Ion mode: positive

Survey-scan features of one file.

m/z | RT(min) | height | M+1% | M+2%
513.512 | 15.41 | 8.8e1 | - | -
165.995 | 15.41 | 6.2e1 | - | -
433.343 | 15.41 | 5.5e1 | - | -
634.608 | 15.42 | 1.4e2 | 54 | -
540.438 | 15.42 | 9.1e1 | - | -
142.994 | 15.42 | 7.9e1 | - | -
439.395 | 15.42 | 7.7e1 | - | -
473.370 | 15.42 | 7.1e1 | - | -
500.510 | 15.42 | 6.3e1 | - | -
101.012 | 15.42 | 6.0e1 | - | -
458.462 | 15.42 | 5.7e1 | - | -
444.445 | 15.42 | 5.1e1 | - | -
703.537 | 15.42 | 4.9e1 | - | -
685.616 | 15.42 | 4.6e1 | - | -
291.257 | 15.42 | 4.5e1 | - | -
432.345 | 15.42 | 4.1e1 | - | -
368.311 | 15.42 | 4.0e1 | - | -
440.352 | 15.42 | 1.2e2 | - | -
453.409 | 15.42 | 1.0e2 | - | -
621.594 | 15.42 | 9.9e1 | - | -
662.633 | 15.42 | 9.7e1 | - | -
603.557 | 15.42 | 8.6e1 | - | -
447.361 | 15.42 | 6.4e1 | - | -
446.362 | 15.42 | 6.0e1 | - | -
467.430 | 15.43 | 1.2e2 | - | -
593.574 | 15.43 | 1.1e2 | - | -
463.393 | 15.43 | 8.4e1 | - | -
623.616 | 15.43 | 8.2e1 | - | -
408.358 | 15.43 | 7.4e1 | - | -
684.618 | 15.43 | 5.7e1 | - | -
486.392 | 15.43 | 5.4e1 | - | -
555.559 | 15.44 | 8.1e1 | - | -
633.606 | 15.44 | 8.0e1 | - | -
494.808 | 15.44 | 5.4e1 | - | -
617.469 | 15.44 | 3.6e1 | - | -
646.614 | 15.45 | 1.2e2 | - | -
284.911 | 15.45 | 1.2e2 | - | -
678.664 | 15.45 | 8.7e1 | - | -
474.399 | 15.45 | 8.1e1 | - | -
515.423 | 15.45 | 7.3e1 | - | -
597.485 | 15.45 | 6.6e1 | - | -
428.419 | 15.45 | 5.9e1 | - | -
457.348 | 15.45 | 5.0e1 | - | -
286.910 | 15.45 | 4.9e1 | - | -
241.887 | 15.45 | 4.8e1 | - | -
747.552 | 15.45 | 4.6e1 | - | -
669.598 | 15.45 | 4.1e1 | - | -
377.312 | 15.45 | 4.1e1 | - | -
702.666 | 15.45 | 4.0e1 | - | -
730.533 | 15.45 | 3.8e1 | - | -
834.609 | 15.45 | 3.2e1 | - | -
476.414 | 15.46 | 1.4e2 | - | -
610.609 | 15.46 | 1.3e2 | - | -
499.498 | 15.46 | 9.6e1 | - | -
645.595 | 15.46 | 7.0e1 | - | -
380.323 | 15.46 | 6.5e1 | - | -
101.509 | 15.46 | 6.2e1 | - | -
528.538 | 15.46 | 6.0e1 | - | -
486.399 | 15.46 | 5.7e1 | - | -
457.452 | 15.46 | 4.8e1 | - | -
158.966 | 15.46 | 4.2e1 | - | -
575.523 | 15.47 | 1.3e2 | - | -
271.276 | 15.47 | 9.2e1 | - | -
408.356 | 15.47 | 8.2e1 | - | -
676.650 | 15.47 | 8.0e1 | - | -
433.346 | 15.47 | 6.7e1 | - | -
694.686 | 15.47 | 4.2e1 | - | -
407.336 | 15.47 | 4.0e1 | - | -
351.266 | 15.47 | 3.7e1 | - | -
430.427 | 15.47 | 3.4e1 | - | -
714.668 | 15.47 | 3.4e1 | - | -
271.274 | 15.48 | 1.1e2 | - | -
644.590 | 15.48 | 1.0e2 | - | -
623.603 | 15.48 | 8.8e1 | - | -
514.422 | 15.48 | 8.3e1 | - | -
471.467 | 15.48 | 7.7e1 | - | -
142.993 | 15.48 | 7.3e1 | - | -
434.367 | 15.48 | 6.5e1 | - | -
542.553 | 15.48 | 6.5e1 | - | -
165.991 | 15.48 | 5.0e1 | - | -
663.443 | 15.48 | 3.6e1 | - | -
595.584 | 15.48 | 9.6e1 | - | -
569.569 | 15.48 | 7.3e1 | - | -
568.461 | 15.48 | 7.3e1 | - | -
485.380 | 15.48 | 7.2e1 | - | -
657.580 | 15.48 | 5.9e1 | - | -
397.341 | 15.48 | 5.7e1 | - | -
409.345 | 15.48 | 5.4e1 | - | -
440.358 | 15.49 | 1.4e2 | - | -
648.620 | 15.49 | 1.3e2 | - | -
642.576 | 15.49 | 1.2e2 | - | -
659.605 | 15.49 | 6.5e1 | - | -
663.632 | 15.49 | 5.9e1 | - | -
689.652 | 15.49 | 4.2e1 | - | -
172.988 | 15.49 | 3.6e1 | - | -
636.621 | 15.50 | 1.3e2 | - | -
656.589 | 15.50 | 8.6e1 | - | -
501.406 | 15.50 | 7.6e1 | - | -
610.513 | 15.50 | 6.5e1 | - | -
621.406 | 15.50 | 3.6e1 | - | -
183.973 | 15.50 | 3.2e1 | - | -
445.321 | 15.51 | 1.0e2 | - | -
440.421 | 15.51 | 9.2e1 | - | -
503.429 | 15.51 | 8.1e1 | - | -
421.344 | 15.51 | 7.7e1 | - | -
411.356 | 15.51 | 7.0e1 | - | -
165.995 | 15.51 | 5.1e1 | - | -
444.342 | 15.51 | 4.4e1 | - | -
367.319 | 15.51 | 3.3e1 | - | -
519.467 | 15.52 | 1.3e2 | - | -
243.886 | 15.52 | 1.3e2 | - | -
557.470 | 15.52 | 9.3e1 | - | -
500.508 | 15.52 | 7.3e1 | - | -
461.382 | 15.52 | 6.6e1 | - | -
429.308 | 15.52 | 4.9e1 | - | -
726.635 | 15.52 | 4.6e1 | - | -
351.271 | 15.52 | 4.3e1 | - | -
418.343 | 15.52 | 3.9e1 | - | -
674.643 | 15.53 | 9.5e1 | - | -
463.400 | 15.53 | 9.1e1 | - | -
631.582 | 15.53 | 8.2e1 | - | -
647.616 | 15.53 | 7.6e1 | - | -
527.423 | 15.53 | 7.4e1 | - | -
425.375 | 15.53 | 7.2e1 | - | -
746.555 | 15.53 | 7.1e1 | - | -
489.415 | 15.53 | 6.9e1 | - | -
569.458 | 15.53 | 5.9e1 | - | -
541.434 | 15.53 | 5.8e1 | - | -
338.343 | 15.53 | 4.5e1 | - | -
711.608 | 15.53 | 3.3e1 | - | -
664.486 | 15.53 | 3.3e1 | - | -
545.479 | 15.53 | 1.3e2 | - | -
571.478 | 15.53 | 1.2e2 | - | -
624.631 | 15.53 | 1.0e2 | - | -
554.456 | 15.53 | 8.5e1 | - | -
439.395 | 15.53 | 7.1e1 | - | -
627.555 | 15.53 | 5.8e1 | - | -
703.535 | 15.53 | 5.4e1 | - | -
696.619 | 15.53 | 4.9e1 | - | -
453.782 | 15.53 | 4.8e1 | - | -
430.437 | 15.53 | 3.5e1 | - | -
605.402 | 15.53 | 3.3e1 | - | -
313.905 | 15.53 | 3.3e1 | - | -
616.564 | 15.54 | 1.5e2 | - | -
573.494 | 15.54 | 1.4e2 | - | -
638.631 | 15.54 | 1.1e2 | - | -
662.640 | 15.54 | 1.1e2 | - | -
656.579 | 15.54 | 1.0e2 | - | -
676.654 | 15.54 | 9.0e1 | - | -
599.518 | 15.54 | 8.6e1 | - | -
568.470 | 15.54 | 7.7e1 | - | -
672.626 | 15.54 | 7.6e1 | - | -
682.611 | 15.54 | 7.0e1 | - | -
528.548 | 15.54 | 5.0e1 | - | -
644.470 | 15.54 | 3.9e1 | - | -
681.600 | 15.54 | 3.8e1 | - | -
575.398 | 15.54 | 3.1e1 | - | -
573.501 | 15.55 | 1.3e2 | - | -
442.437 | 15.55 | 8.1e1 | 36 | -
449.374 | 15.55 | 7.7e1 | - | -
501.395 | 15.55 | 7.5e1 | - | -
379.301 | 15.55 | 6.9e1 | - | -
398.379 | 15.55 | 4.2e1 | - | -
703.666 | 15.55 | 3.3e1 | - | -
612.542 | 15.56 | 1.4e2 | - | -
479.430 | 15.56 | 1.3e2 | - | -
477.413 | 15.56 | 1.1e2 | - | -
668.595 | 15.56 | 7.1e1 | - | -
446.354 | 15.56 | 6.9e1 | - | -
663.634 | 15.56 | 5.5e1 | - | -
471.348 | 15.56 | 4.2e1 | - | -
256.916 | 15.56 | 3.5e1 | - | -
619.585 | 15.57 | 1.0e2 | - | -
615.550 | 15.57 | 8.9e1 | - | -
449.382 | 15.57 | 8.6e1 | - | -
291.252 | 15.57 | 5.0e1 | - | -
679.677 | 15.57 | 4.8e1 | - | -
458.350 | 15.57 | 4.2e1 | - | -
660.623 | 15.58 | 1.1e2 | - | -
488.411 | 15.58 | 1.1e2 | - | -
487.380 | 15.58 | 1.0e2 | - | -
702.525 | 15.58 | 1.0e2 | - | -
284.910 | 15.58 | 9.3e1 | - | -
541.548 | 15.58 | 9.0e1 | - | -
391.285 | 15.58 | 7.2e1 | - | -
629.573 | 15.58 | 6.7e1 | - | -
420.354 | 15.58 | 5.2e1 | - | -
352.294 | 15.58 | 4.1e1 | - | -
674.500 | 15.58 | 3.8e1 | - | -
424.372 | 15.59 | 1.4e2 | - | -
529.433 | 15.59 | 1.1e2 | - | -
517.436 | 15.59 | 1.1e2 | - | -
658.498 | 15.59 | 1.0e2 | - | -
401.284 | 15.59 | 9.2e1 | - | -
141.960 | 15.59 | 8.1e1 | - | -
426.395 | 15.59 | 7.7e1 | - | -
698.611 | 15.59 | 7.3e1 | - | -
460.379 | 15.59 | 7.0e1 | - | -
790.587 | 15.59 | 5.7e1 | - | -
245.881 | 15.59 | 5.3e1 | - | -
644.475 | 15.59 | 3.9e1 | - | -
469.445 | 15.59 | 1.1e2 | - | -
678.656 | 15.59 | 8.1e1 | - | -
439.389 | 15.59 | 7.8e1 | - | -
500.412 | 15.59 | 7.5e1 | - | -
379.307 | 15.59 | 7.5e1 | - | -
499.393 | 15.59 | 6.6e1 | - | -
541.426 | 15.59 | 6.5e1 | - | -
625.624 | 15.59 | 6.2e1 | - | -
555.455 | 15.59 | 5.9e1 | - | -
428.412 | 15.59 | 5.6e1 | - | -
624.612 | 15.60 | 1.5e2 | - | -
658.606 | 15.60 | 9.5e1 | - | -
585.505 | 15.60 | 8.4e1 | - | -
671.587 | 15.60 | 6.5e1 | - | -
434.362 | 15.60 | 6.1e1 | - | -
751.499 | 15.60 | 4.3e1 | - | -
701.660 | 15.60 | 3.2e1 | - | -
664.660 | 15.61 | 8.3e1 | - | -
678.671 | 15.61 | 7.7e1 | - | -
688.653 | 15.61 | 6.8e1 | - | -
472.374 | 15.61 | 6.2e1 | - | -
419.333 | 15.61 | 5.5e1 | - | -
353.290 | 15.61 | 4.2e1 | - | -
610.617 | 15.62 | 1.3e2 | - | -
141.984 | 15.62 | 1.2e2 | - | -
631.588 | 15.62 | 8.7e1 | - | -
485.486 | 15.62 | 8.2e1 | - | -
728.691 | 15.62 | 3.4e1 | - | -
322.291 | 15.62 | 3.2e1 | - | -
653.667 | 15.62 | 3.1e1 | - | -
644.598 | 15.63 | 1.2e2 | 56 | -
514.523 | 15.63 | 9.5e1 | - | -
557.458 | 15.63 | 9.3e1 | - | -
585.494 | 15.63 | 8.8e1 | - | -
556.573 | 15.63 | 7.0e1 | - | -
145.959 | 15.63 | 6.9e1 | - | -
472.478 | 15.63 | 6.9e1 | - | -
583.484 | 15.63 | 5.3e1 | - | -
427.392 | 15.63 | 5.0e1 | - | -
363.272 | 15.63 | 4.3e1 | - | -
352.303 | 15.63 | 3.2e1 | - | -
481.446 | 15.64 | 1.5e2 | - | -
621.599 | 15.64 | 1.1e2 | - | -
243.886 | 15.64 | 1.1e2 | - | -
454.364 | 15.64 | 1.0e2 | - | -
477.409 | 15.64 | 9.8e1 | - | -
690.660 | 15.64 | 7.5e1 | - | -
649.627 | 15.64 | 7.4e1 | - | -
638.536 | 15.64 | 5.7e1 | - | -
713.633 | 15.64 | 4.2e1 | - | -
441.425 | 15.64 | 3.6e1 | - | -
241.890 | 15.64 | 3.2e1 | - | -
141.987 | 15.64 | 1.0e2 | - | -
635.613 | 15.64 | 9.6e1 | - | -
451.392 | 15.64 | 9.4e1 | - | -
637.626 | 15.64 | 8.4e1 | - | -
426.402 | 15.64 | 7.8e1 | - | -
459.346 | 15.64 | 7.6e1 | - | -
437.382 | 15.64 | 7.3e1 | - | -
651.645 | 15.64 | 6.2e1 | - | -
419.319 | 15.64 | 5.2e1 | - | -
406.338 | 15.64 | 5.0e1 | - | -
714.669 | 15.64 | 4.7e1 | - | -
165.992 | 15.64 | 4.2e1 | - | -
527.528 | 15.65 | 1.3e2 | - | -
412.383 | 15.65 | 5.6e1 | - | -
409.353 | 15.65 | 5.6e1 | - | -
718.517 | 15.65 | 3.2e1 | - | -
395.212 | 15.65 | 3.1e1 | - | -
638.633 | 15.66 | 1.0e2 | - | -
474.400 | 15.66 | 9.0e1 | - | -
629.546 | 15.66 | 8.7e1 | - | -
554.450 | 15.66 | 8.2e1 | - | -
746.544 | 15.66 | 7.2e1 | - | -
659.621 | 15.66 | 5.9e1 | - | -
472.384 | 15.66 | 5.9e1 | - | -
686.178 | 15.66 | 3.3e1 | - | -
513.512 | 15.67 | 1.2e2 | - | -
477.415 | 15.67 | 1.1e2 | - | -
702.518 | 15.67 | 9.1e1 | - | -
366.318 | 15.67 | 8.4e1 | - | -
384.347 | 15.67 | 7.6e1 | - | -
527.412 | 15.67 | 7.0e1 | - | -
675.641 | 15.67 | 5.6e1 | - | -
407.330 | 15.67 | 5.4e1 | - | -
616.450 | 15.67 | 5.0e1 | - | -
716.671 | 15.67 | 4.5e1 | - | -
691.670 | 15.67 | 4.1e1 | - | -
339.265 | 15.67 | 3.4e1 | - | -
593.572 | 15.68 | 1.5e2 | - | -
469.444 | 15.68 | 1.1e2 | - | -
543.454 | 15.68 | 1.0e2 | - | -
656.593 | 15.68 | 9.1e1 | - | -
448.384 | 15.68 | 8.3e1 | - | -
611.616 | 15.68 | 7.2e1 | - | -
690.678 | 15.68 | 6.9e1 | - | -
393.316 | 15.68 | 4.7e1 | - | -
599.507 | 15.69 | 1.0e2 | - | -
609.605 | 15.69 | 9.0e1 | - | -
284.914 | 15.69 | 8.4e1 | - | -
408.354 | 15.69 | 7.1e1 | - | -
569.461 | 15.69 | 6.8e1 | - | -
597.605 | 15.69 | 6.6e1 | - | -
472.483 | 15.69 | 6.5e1 | - | -
145.956 | 15.69 | 5.2e1 | - | -
338.340 | 15.69 | 1.4e2 | 28 | -
624.629 | 15.69 | 1.3e2 | - | -
526.416 | 15.69 | 1.3e2 | - | -
531.455 | 15.69 | 1.2e2 | - | -
517.444 | 15.69 | 1.2e2 | - | -
465.405 | 15.69 | 1.2e2 | - | -
650.629 | 15.69 | 1.2e2 | - | -
499.494 | 15.69 | 1.1e2 | - | -
670.599 | 15.69 | 9.7e1 | - | -
485.378 | 15.69 | 9.3e1 | - | -
446.351 | 15.69 | 7.4e1 | - | -
712.625 | 15.69 | 7.2e1 | - | -
682.612 | 15.69 | 6.4e1 | - | -
639.639 | 15.69 | 5.9e1 | - | -
457.356 | 15.69 | 5.0e1 | - | -
502.433 | 15.70 | 1.3e2 | - | -
635.621 | 15.70 | 8.8e1 | - | -
668.598 | 15.70 | 7.7e1 | - | -
610.513 | 15.70 | 7.5e1 | - | -
677.651 | 15.70 | 6.6e1 | - | -
398.367 | 15.70 | 6.0e1 | - | -
541.427 | 15.70 | 5.6e1 | - | -
790.565 | 15.70 | 4.6e1 | - | -
341.285 | 15.70 | 3.4e1 | - | -
172.986 | 15.70 | 3.3e1 | - | -
424.366 | 15.71 | 1.2e2 | - | -
583.589 | 15.71 | 7.6e1 | - | -
541.435 | 15.71 | 5.7e1 | - | -
673.626 | 15.71 | 5.6e1 | - | -
760.549 | 15.71 | 4.1e1 | - | -
444.449 | 15.71 | 3.9e1 | - | -
430.432 | 15.71 | 3.6e1 | - | -
516.444 | 15.72 | 1.5e2 | - | -
642.569 | 15.72 | 1.3e2 | - | -
514.425 | 15.72 | 6.8e1 | - | -
751.502 | 15.72 | 3.9e1 | - | -
678.236 | 15.72 | 3.7e1 | - | -
462.400 | 15.73 | 1.1e2 | - | -
499.503 | 15.73 | 1.0e2 | - | -
486.494 | 15.73 | 7.5e1 | - | -
583.474 | 15.73 | 5.8e1 | - | -
420.353 | 15.73 | 5.5e1 | - | -
716.554 | 15.73 | 5.3e1 | - | -
700.658 | 15.73 | 5.2e1 | - | -
428.419 | 15.73 | 5.1e1 | - | -
701.646 | 15.73 | 4.3e1 | - | -
456.444 | 15.74 | 1.3e2 | - | -
700.515 | 15.74 | 6.2e1 | - | -
747.537 | 15.74 | 4.1e1 | - | -
448.379 | 15.75 | 9.9e1 | - | -
461.369 | 15.75 | 8.7e1 | - | -
515.420 | 15.75 | 7.7e1 | - | -
652.661 | 15.75 | 7.6e1 | - | -
394.342 | 15.75 | 6.7e1 | - | -
336.286 | 15.75 | 3.7e1 | - | -
577.371 | 15.75 | 3.1e1 | - | -
505.447 | 15.75 | 1.4e2 | - | -
436.381 | 15.75 | 1.2e2 | - | -
609.594 | 15.75 | 1.1e2 | - | -
528.542 | 15.75 | 9.4e1 | - | -
500.415 | 15.75 | 8.4e1 | - | -
657.582 | 15.75 | 7.1e1 | - | -
415.303 | 15.75 | 5.7e1 | - | -
397.338 | 15.75 | 5.0e1 | - | -
352.299 | 15.75 | 4.6e1 | - | -
724.642 | 15.75 | 3.3e1 | - | -
302.902 | 15.75 | 3.3e1 | - | -
601.528 | 15.76 | 1.2e2 | - | -
421.350 | 15.76 | 8.9e1 | - | -
542.554 | 15.76 | 7.5e1 | - | -
686.636 | 15.76 | 7.0e1 | - | -
499.388 | 15.76 | 6.6e1 | - | -
655.585 | 15.76 | 6.2e1 | - | -
291.253 | 15.76 | 5.9e1 | - | -
533.347 | 15.76 | 4.7e1 | - | -
751.487 | 15.76 | 3.1e1 | - | -
541.542 | 15.77 | 1.5e2 | - | -
477.410 | 15.77 | 1.4e2 | - | -
658.494 | 15.77 | 1.3e2 | - | -
635.623 | 15.77 | 9.7e1 | - | -
284.910 | 15.77 | 8.7e1 | - | -
682.605 | 15.77 | 8.5e1 | - | -
141.962 | 15.77 | 7.7e1 | - | -
596.485 | 15.77 | 7.5e1 | - | -
638.539 | 15.77 | 6.5e1 | - | -
419.328 | 15.77 | 6.4e1 | - | -
700.647 | 15.77 | 5.9e1 | - | -
353.283 | 15.77 | 5.7e1 | - | -
457.340 | 15.77 | 5.7e1 | - | -
639.646 | 15.77 | 5.5e1 | - | -
273.168 | 15.77 | 5.3e1 | - | -
747.551 | 15.77 | 4.8e1 | - | -
313.234 | 15.77 | 4.5e1 | - | -
660.473 | 15.77 | 4.1e1 | - | -
